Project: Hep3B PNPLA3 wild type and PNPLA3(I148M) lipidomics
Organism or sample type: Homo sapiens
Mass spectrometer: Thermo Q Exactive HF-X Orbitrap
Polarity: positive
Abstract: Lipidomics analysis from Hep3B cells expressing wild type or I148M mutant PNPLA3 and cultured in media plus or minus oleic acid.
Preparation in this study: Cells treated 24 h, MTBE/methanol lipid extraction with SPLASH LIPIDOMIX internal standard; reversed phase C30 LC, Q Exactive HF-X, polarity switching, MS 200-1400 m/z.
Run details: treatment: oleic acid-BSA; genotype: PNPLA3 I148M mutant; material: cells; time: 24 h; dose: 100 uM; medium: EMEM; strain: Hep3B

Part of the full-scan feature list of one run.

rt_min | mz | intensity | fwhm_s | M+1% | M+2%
20.91 | 1833.5902 | 1.2e6 | 7 | - | -
20.92 | 1801.6171 | 7.9e6 | 11 | 156 | 93
20.92 | 1778.6101 | 3.0e6 | 10 | - | -
20.92 | 589.5190 | 2.3e6 | 9 | - | -
20.92 | 973.8629 | 2.2e6 | 8 | - | -
20.92 | 1011.8816 | 1.7e6 | 10 | - | -
20.92 | 874.7877 | 1.4e6 | 14 | - | -
20.92 | 1565.4098 | 1.2e6 | 5 | - | -
20.94 | 898.6345 | 6.1e6 | 4 | - | -
20.94 | 883.0998 | 5.8e6 | 4 | - | -
20.94 | 891.9231 | 5.5e6 | 4 | - | -
20.94 | 891.7171 | 5.3e6 | 5 | - | -
20.94 | 884.0897 | 3.9e6 | 4 | - | -
20.94 | 899.6513 | 3.6e6 | 4 | - | -
20.94 | 222.7000 | 2.1e6 | 4 | - | -
20.94 | 1768.5590 | 2.0e6 | 4 | 158 | -
20.94 | 891.3033 | 1.7e6 | 5 | - | -
20.94 | 222.7064 | 1.5e6 | 4 | - | -
20.94 | 222.9511 | 1.2e6 | 4 | - | -
20.94 | 834.7923 | 9.6e5 | 5 | - | -
20.95 | 911.7451 | 5.4e6 | 5 | 46 | -
20.95 | 933.8653 | 3.4e6 | 5 | - | -
20.95 | 1742.5440 | 2.3e6 | 4 | 119 | -
20.95 | 683.6573 | 2.0e6 | 15 | - | -
20.95 | 1589.4180 | 1.8e6 | 6 | 89 | -
20.95 | 857.4171 | 1.7e6 | 5 | - | -
20.95 | 872.2807 | 1.6e6 | 5 | - | -
20.95 | 858.4088 | 1.1e6 | 5 | - | -
20.97 | 716.6327 | 4.1e6 | 6 | - | -
20.97 | 1563.4021 | 2.5e6 | 7 | 124 | -
20.97 | 482.4047 | 1.5e6 | 11 | - | -
20.98 | 920.8259 | 8.3e6 | 4 | 67 | 19
20.98 | 885.7307 | 4.4e6 | 4 | 51 | -
20.98 | 563.5032 | 3.4e6 | 7 | 39 | -
20.98 | 718.6446 | 2.7e6 | 11 | 57 | -
20.98 | 865.9019 | 2.6e6 | 4 | - | -
21.00 | 1685.5543 | 4.9e6 | 4 | 121 | 92
21.00 | 707.5989 | 1.6e6 | 5 | - | -
21.00 | 679.5660 | 1.4e6 | 5 | - | -
21.01 | 843.7407 | 8.5e6 | 4 | 54 | 21
21.01 | 1011.8331 | 7.5e6 | 5 | 81 | 24
21.01 | 551.5031 | 6.3e6 | 7 | - | -
21.01 | 1062.9047 | 3.4e6 | 5 | 87 | -
21.01 | 1027.8080 | 2.0e6 | 4 | 89 | -
21.01 | 580.5377 | 1.7e6 | 6 | - | -
21.01 | 1917.6791 | 1.6e6 | 4 | 99 | -
21.01 | 989.8518 | 1.5e6 | 4 | - | -
21.01 | 600.6070 | 1.1e6 | 4 | - | -
21.03 | 894.8101 | 5.0e6 | 4 | 45 | -
21.03 | 699.6024 | 3.2e6 | 21 | - | -
21.03 | 668.6167 | 2.9e6 | 22 | - | -
21.03 | 963.9051 | 1.9e6 | 4 | - | -
21.03 | 725.6870 | 1.8e6 | 7 | - | -
21.03 | 963.8375 | 1.6e6 | 4 | 60 | -
21.03 | 1891.6639 | 1.5e6 | 4 | - | -
21.03 | 658.5091 | 1.4e6 | 13 | - | -
21.03 | 653.5492 | 1.1e6 | 4 | - | -
21.03 | 234.0971 | 7.1e5 | 5 | - | -
21.04 | 1036.8896 | 6.3e6 | 4 | 79 | -
21.04 | 723.6011 | 3.6e6 | 11 | 48 | -
21.04 | 746.6585 | 2.6e6 | 12 | - | -
21.04 | 729.6568 | 2.0e6 | 16 | - | -
21.04 | 1943.6964 | 1.9e6 | 4 | 149 | 104
21.04 | 1022.9082 | 1.8e6 | 4 | - | -
21.04 | 663.4527 | 1.8e6 | 17 | - | -
21.04 | 759.6718 | 1.7e6 | 7 | - | -
21.04 | 760.5831 | 1.5e6 | 7 | - | -
21.04 | 1021.8914 | 1.2e6 | 4 | - | -
21.05 | 994.8776 | 5.6e6 | 4 | 67 | -
21.05 | 742.6490 | 3.9e6 | 4 | - | -
21.05 | 1059.9135 | 3.1e6 | 4 | - | -
21.05 | 1752.6000 | 1.8e6 | 4 | - | -
21.05 | 704.6301 | 1.5e6 | 7 | - | -
21.07 | 951.7768 | 6.6e6 | 4 | 74 | -
21.07 | 1893.6791 | 5.8e6 | 4 | 125 | 86
21.07 | 702.6506 | 2.5e6 | 57 | - | -
21.07 | 1920.6956 | 2.2e6 | 4 | - | -
21.07 | 666.6575 | 1.9e6 | 11 | - | -
21.07 | 1003.7952 | 1.6e6 | 4 | - | -
21.08 | 1867.6641 | 7.5e6 | 4 | 126 | -
21.08 | 972.8918 | 6.8e6 | 5 | 53 | -
21.08 | 1849.6236 | 6.4e6 | 4 | 92 | -
21.08 | 971.8778 | 6.1e6 | 6 | - | -
21.10 | 204.8472 | 7.6e6 | 4 | 43 | -
21.10 | 205.0702 | 6.0e6 | 4 | - | -
21.10 | 940.2255 | 5.5e6 | 6 | - | -
21.10 | 204.9648 | 5.3e6 | 4 | - | -
21.10 | 232.7072 | 4.5e6 | 6 | 44 | -
21.10 | 913.8208 | 3.7e6 | 4 | 75 | -
21.10 | 232.9582 | 3.4e6 | 6 | - | -
21.10 | 205.0760 | 3.2e6 | 4 | - | -
21.10 | 232.9650 | 2.8e6 | 6 | - | -
21.10 | 232.8357 | 1.9e6 | 4 | - | -
21.11 | 939.2091 | 8.7e6 | 5 | - | -
21.11 | 922.5980 | 8.5e6 | 5 | - | -
21.11 | 923.5875 | 5.5e6 | 6 | - | -
21.11 | 232.7144 | 4.8e6 | 6 | - | -
21.11 | 302.7897 | 2.3e6 | 12 | - | -
21.13 | 1870.6754 | 6.5e6 | 6 | 56 | -
21.13 | 201.9566 | 5.9e6 | 4 | 39 | -
21.13 | 202.0739 | 4.5e6 | 4 | - | -
21.14 | 202.0681 | 8.5e6 | 4 | - | -
21.14 | 202.1796 | 5.4e6 | 4 | - | -
21.14 | 1823.6120 | 3.9e6 | 6 | - | -
21.14 | 226.4545 | 3.0e6 | 5 | - | -
21.16 | 896.9223 | 8.4e6 | 6 | 67 | -
21.16 | 214.3496 | 6.3e6 | 14 | - | -
21.17 | 1797.5882 | 5.0e6 | 4 | - | -
21.17 | 913.8628 | 4.6e6 | 4 | - | -
21.17 | 925.7630 | 4.3e6 | 4 | - | -
21.17 | 226.2036 | 3.8e6 | 5 | - | -
21.17 | 226.2102 | 3.1e6 | 6 | - | -
21.17 | 947.8765 | 2.6e6 | 5 | - | -
21.19 | 957.9230 | 1.6e6 | 8 | - | -
21.20 | 1771.5713 | 4.7e6 | 5 | 80 | -
21.20 | 219.9566 | 2.0e6 | 4 | - | -
21.22 | 871.2461 | 6.8e6 | 4 | - | -
21.22 | 886.4859 | 6.4e6 | 4 | - | -
21.22 | 1006.8788 | 5.2e6 | 5 | - | -
21.22 | 887.5018 | 4.2e6 | 4 | - | -
21.22 | 872.2372 | 3.9e6 | 4 | - | -
21.22 | 219.6998 | 3.4e6 | 4 | - | -
21.22 | 878.3403 | 2.9e6 | 3 | - | -
21.22 | 219.7062 | 2.7e6 | 5 | - | -
21.23 | 899.7440 | 4.6e6 | 5 | 65 | -
21.23 | 1744.5644 | 3.9e6 | 4 | 138 | -
21.23 | 956.9216 | 2.0e6 | 4 | - | -
21.25 | 860.1277 | 3.1e6 | 5 | - | -
21.25 | 845.5656 | 2.9e6 | 5 | - | -
21.25 | 1475.3687 | 2.7e6 | 4 | 115 | -
21.25 | 1528.4066 | 2.3e6 | 8 | - | -
21.25 | 213.1962 | 1.9e6 | 4 | - | -
21.25 | 1870.6821 | 1.7e6 | 5 | - | -
21.25 | 213.4473 | 1.5e6 | 4 | - | -
21.26 | 1501.3840 | 6.1e6 | 6 | 132 | 69
21.26 | 873.7302 | 5.1e6 | 4 | 66 | -
21.26 | 1753.6152 | 3.6e6 | 3 | 122 | -
21.26 | 1780.6349 | 1.9e6 | 6 | - | -
21.26 | 213.2020 | 1.6e6 | 4 | - | -
21.26 | 608.5689 | 1.5e6 | 4 | - | -
21.28 | 1315.2031 | 7.4e6 | 4 | 107 | -
21.28 | 994.8784 | 5.6e6 | 7 | 69 | -
21.28 | 1318.2131 | 1.5e6 | 4 | - | -
21.29 | 1237.1546 | 2.7e6 | 4 | 74 | -
21.29 | 671.5740 | 2.3e6 | 4 | - | -
21.29 | 257.2261 | 1.8e6 | 4 | - | -
21.29 | 1912.7575 | 1.8e6 | 4 | - | -
21.29 | 243.2105 | 1.5e6 | 4 | - | -
21.29 | 259.2418 | 1.3e6 | 5 | - | -
21.29 | 1058.9109 | 9.7e5 | 12 | - | -
21.31 | 1211.1397 | 8.2e6 | 4 | 103 | -
21.31 | 1289.1890 | 7.8e6 | 6 | 93 | 56
21.31 | 1341.2183 | 5.0e6 | 4 | 89 | 53
21.31 | 1807.6878 | 3.8e6 | 4 | 129 | 85
21.31 | 1013.8483 | 3.8e6 | 5 | 76 | -
21.31 | 1887.7411 | 1.4e6 | 4 | - | -
21.31 | 287.2729 | 1.3e6 | 4 | - | -
21.32 | 968.8632 | 7.3e6 | 6 | 72 | -
21.32 | 916.8327 | 5.7e6 | 5 | 67 | -
21.32 | 987.8332 | 5.1e6 | 6 | 75 | 24
21.32 | 697.5893 | 2.2e6 | 4 | 55 | -
21.32 | 274.2737 | 2.1e6 | 32 | - | -
21.32 | 482.4050 | 1.4e6 | 28 | - | -
21.32 | 617.5503 | 1.4e6 | 6 | - | -
21.32 | 1003.8090 | 1.3e6 | 6 | - | -
21.32 | 367.3356 | 1.0e6 | 11 | - | -
21.32 | 571.4605 | 7.2e5 | 11 | - | -
21.33 | 949.8185 | 6.7e6 | 4 | 60 | 23
21.33 | 645.5813 | 2.6e6 | 5 | 59 | -
21.33 | 1367.2334 | 2.6e6 | 6 | 103 | 70
21.33 | 1038.9084 | 2.0e6 | 5 | - | -
21.33 | 965.7934 | 1.8e6 | 4 | 66 | -
21.33 | 383.3669 | 1.5e6 | 6 | - | -
21.33 | 1846.6772 | 1.5e6 | 8 | 61 | -
21.33 | 584.4732 | 1.1e6 | 7 | - | -
21.33 | 1883.6903 | 1.1e6 | 4 | 108 | -
21.33 | 663.6387 | 1.1e6 | 12 | - | -
21.33 | 1568.4350 | 9.9e5 | 6 | - | -
21.33 | 723.5092 | 7.1e5 | 12 | - | -
21.33 | 928.0637 | 6.5e5 | 5 | - | -
21.35 | 972.8857 | 4.3e6 | 12 | - | -
21.35 | 850.7843 | 3.2e6 | 11 | 59 | -
21.35 | 1000.8899 | 2.6e6 | 6 | 63 | -
21.35 | 848.7705 | 2.6e6 | 4 | 36 | -
21.35 | 383.3304 | 2.4e6 | 4 | - | -
21.35 | 874.7840 | 2.3e6 | 4 | 72 | -
21.35 | 954.8474 | 2.1e6 | 5 | - | -
21.35 | 526.4311 | 1.6e6 | 39 | - | -
21.35 | 1059.9126 | 1.1e6 | 10 | - | -
21.35 | 1037.8526 | 1.1e6 | 5 | - | -
21.35 | 1013.8974 | 9.9e5 | 7 | - | -
21.35 | 786.5996 | 9.2e5 | 9 | - | -
21.35 | 1831.6629 | 8.9e5 | 5 | 120 | -
21.35 | 234.0970 | 8.2e5 | 12 | - | -
21.35 | 888.8377 | 8.1e5 | 4 | - | -
21.35 | 639.5814 | 7.9e5 | 12 | - | -
21.35 | 901.8073 | 7.4e5 | 8 | - | -
21.35 | 681.4829 | 7.3e5 | 11 | - | -
21.35 | 1909.7099 | 6.9e5 | 9 | 127 | -
21.36 | 890.8164 | 5.7e6 | 4 | 64 | -
